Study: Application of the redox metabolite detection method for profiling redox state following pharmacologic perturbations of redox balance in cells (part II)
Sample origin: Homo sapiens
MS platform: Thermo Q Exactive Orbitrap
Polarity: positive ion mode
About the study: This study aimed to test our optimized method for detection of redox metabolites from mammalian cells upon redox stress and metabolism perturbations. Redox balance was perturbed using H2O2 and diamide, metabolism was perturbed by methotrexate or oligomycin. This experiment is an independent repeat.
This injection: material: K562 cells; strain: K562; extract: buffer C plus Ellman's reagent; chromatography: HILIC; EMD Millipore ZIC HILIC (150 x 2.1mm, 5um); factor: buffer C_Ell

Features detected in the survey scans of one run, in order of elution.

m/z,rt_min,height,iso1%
279.158,7.18,2.6e5,-
378.996,7.18,2.3e5,-
284.098,7.18,1.7e5,-
374.042,7.18,1.5e5,-
830.125,7.18,1.4e5,-
192.074,7.22,8.9e5,-
786.163,7.22,7.5e5,31
310.107,7.22,5.0e5,-
499.206,7.22,4.6e5,-
234.982,7.22,3.6e5,-
162.998,7.22,3.3e5,-
297.079,7.22,3.1e5,-
390.148,7.22,3.0e5,-
483.229,7.22,3.0e5,-
406.125,7.22,2.6e5,-
461.107,7.22,2.1e5,-
236.998,7.22,2.0e5,-
220.093,7.22,1.1e5,-
228.086,7.26,1.1e6,-
116.084,7.26,8.7e5,-
152.047,7.26,8.5e5,-
116.056,7.26,6.4e5,-
192.575,7.26,6.4e5,-
116.062,7.26,6.3e5,-
269.080,7.26,3.3e5,-
121.081,7.26,2.5e5,-
75.076,7.26,2.4e5,-
501.389,7.26,1.7e5,-
327.158,7.29,1.1e6,-
158.092,7.29,9.0e5,-
211.105,7.29,7.4e5,-
116.085,7.29,4.7e5,-
160.097,7.29,4.6e5,-
116.080,7.29,4.0e5,-
455.170,7.29,3.8e5,-
116.089,7.29,3.2e5,-
187.126,7.29,2.3e5,-
144.102,7.29,2.2e5,-
116.093,7.29,2.1e5,-
378.138,7.29,1.9e5,-
273.107,7.29,1.8e5,-
575.129,7.33,1.0e6,33
372.958,7.33,3.5e5,-
371.150,7.33,2.7e5,-
409.182,7.33,2.5e5,-
227.079,7.33,1.9e5,-
147.162,7.33,1.8e5,-
450.153,7.33,1.8e5,-
125.071,7.33,1.7e5,-
219.174,7.33,1.6e5,-
191.164,7.33,1.5e5,-
116.104,7.36,3.7e5,-
175.119,7.36,2.8e5,-
172.120,7.36,2.6e5,-
394.940,7.36,2.4e5,-
170.099,7.36,2.0e5,-
433.330,7.36,1.9e5,-
146.980,7.36,1.6e5,-
186.160,7.36,9.1e4,-
126.102,7.40,4.1e5,-
158.154,7.40,2.3e5,-
279.159,7.40,2.0e5,-
301.031,7.40,2.0e5,-
496.145,7.40,1.6e5,-
237.196,7.40,1.5e5,-
788.610,7.40,1.4e5,-
107.049,7.40,1.3e5,-
446.069,7.40,1.3e5,-
244.165,7.40,1.3e5,-
746.602,7.40,1.2e5,-
208.169,7.40,1.2e5,-
532.383,7.40,1.1e5,-
165.047,7.40,1.1e5,-
209.069,7.40,1.1e5,-
328.011,7.40,1.1e5,-
198.128,7.40,8.9e4,-
226.045,7.44,1.2e6,-
188.101,7.44,9.3e5,-
285.057,7.44,7.3e5,-
174.085,7.44,6.3e5,-
145.099,7.44,6.0e5,-
121.065,7.44,4.8e5,-
171.090,7.44,4.5e5,-
220.037,7.44,4.4e5,-
183.078,7.44,4.2e5,-
118.065,7.44,3.4e5,-
235.080,7.44,3.1e5,-
170.085,7.44,2.6e5,-
137.060,7.44,2.3e5,-
175.058,7.44,2.2e5,-
236.072,7.44,2.2e5,-
142.096,7.44,2.2e5,-
171.074,7.44,2.2e5,-
381.179,7.44,2.2e5,-
245.065,7.44,1.9e5,-
429.100,7.44,1.6e5,-
174.019,7.44,1.4e5,-
385.218,7.44,1.4e5,-
444.149,7.44,1.2e5,-
344.133,7.44,1.2e5,-
214.099,7.44,1.1e5,-
330.008,7.44,1.0e5,-
158.096,7.44,9.9e4,-
488.357,7.44,8.0e4,-
183.160,7.44,7.8e4,-
263.076,7.47,6.4e5,-
277.088,7.47,4.5e5,-
91.054,7.47,2.5e5,-
191.105,7.47,1.9e5,-
437.132,7.47,1.9e5,-
171.138,7.47,1.6e5,-
130.067,7.47,1.6e5,-
308.133,7.47,1.6e5,-
122.081,7.47,1.5e5,-
195.074,7.47,1.4e5,-
448.363,7.47,1.4e5,-
182.147,7.47,1.3e5,-
445.164,7.47,1.3e5,-
248.016,7.47,1.2e5,-
159.117,7.47,1.0e5,-
401.101,7.47,1.0e5,-
142.086,7.47,9.8e4,-
261.054,7.47,9.7e4,-
582.174,7.47,9.3e4,-
385.136,7.47,8.5e4,-
159.149,7.47,7.7e4,-
261.242,7.47,7.2e4,-
151.112,7.47,6.6e4,-
98.984,7.47,5.7e4,-
246.040,7.51,1.5e5,-
235.169,7.51,1.3e5,-
100.076,7.51,1.2e5,-
260.196,7.51,1.2e5,-
732.551,7.51,1.1e5,-
160.108,7.51,7.8e4,-
391.127,7.54,5.8e4,-
189.087,7.58,1.9e5,-
151.096,7.58,1.1e5,-
150.998,7.58,9.6e4,-
130.086,7.58,8.0e4,-
133.061,7.58,7.6e4,-
394.352,7.58,6.0e4,-
339.263,7.62,7.3e5,-
224.058,7.62,3.3e5,-
161.092,7.62,1.7e5,-
113.107,7.62,1.5e5,-
428.274,7.62,1.5e5,-
313.143,7.62,1.5e5,-
431.383,7.62,1.3e5,-
235.128,7.62,1.3e5,-
179.106,7.62,1.2e5,-
210.196,7.62,1.2e5,-
255.008,7.62,1.1e5,-
97.991,7.62,1.1e5,-
146.092,7.62,1.1e5,-
560.469,7.62,1.0e5,-
285.091,7.62,1.0e5,-
184.181,7.62,9.6e4,-
374.062,7.62,9.3e4,-
230.006,7.62,9.0e4,-
808.553,7.62,8.6e4,-
203.183,7.62,8.6e4,-
227.175,7.62,8.5e4,-
372.065,7.62,8.4e4,-
244.129,7.62,7.1e4,-
154.134,7.62,7.0e4,-
111.055,7.62,6.7e4,-
144.138,7.62,6.0e4,-
708.510,7.62,5.7e4,-
145.170,7.62,5.7e4,-
188.070,7.62,5.4e4,-
276.143,7.65,3.1e5,-
417.209,7.65,1.9e5,-
421.334,7.65,1.3e5,-
222.097,7.65,8.4e4,-
399.143,7.65,6.4e4,-
168.147,7.65,6.1e4,-
162.107,7.69,7.6e5,-
163.109,7.69,4.1e5,-
236.014,7.69,1.8e5,-
195.101,7.69,9.8e4,-
153.041,7.69,9.6e4,-
436.341,7.69,7.9e4,-
169.133,7.69,5.9e4,-
233.063,7.73,4.3e5,16
128.953,7.73,1.9e5,-
307.064,7.73,1.2e5,-
102.091,7.73,9.9e4,-
251.185,7.73,9.3e4,-
162.119,7.76,4.5e5,-
279.101,7.76,2.5e5,-
371.112,7.76,1.5e5,-
285.081,7.76,1.4e5,-
162.101,7.76,1.2e5,-
147.114,7.76,9.4e4,-
488.357,7.76,9.2e4,-
532.439,7.76,8.1e4,-
576.409,7.76,8.1e4,-
260.074,7.76,7.2e4,-
156.987,7.76,7.2e4,-
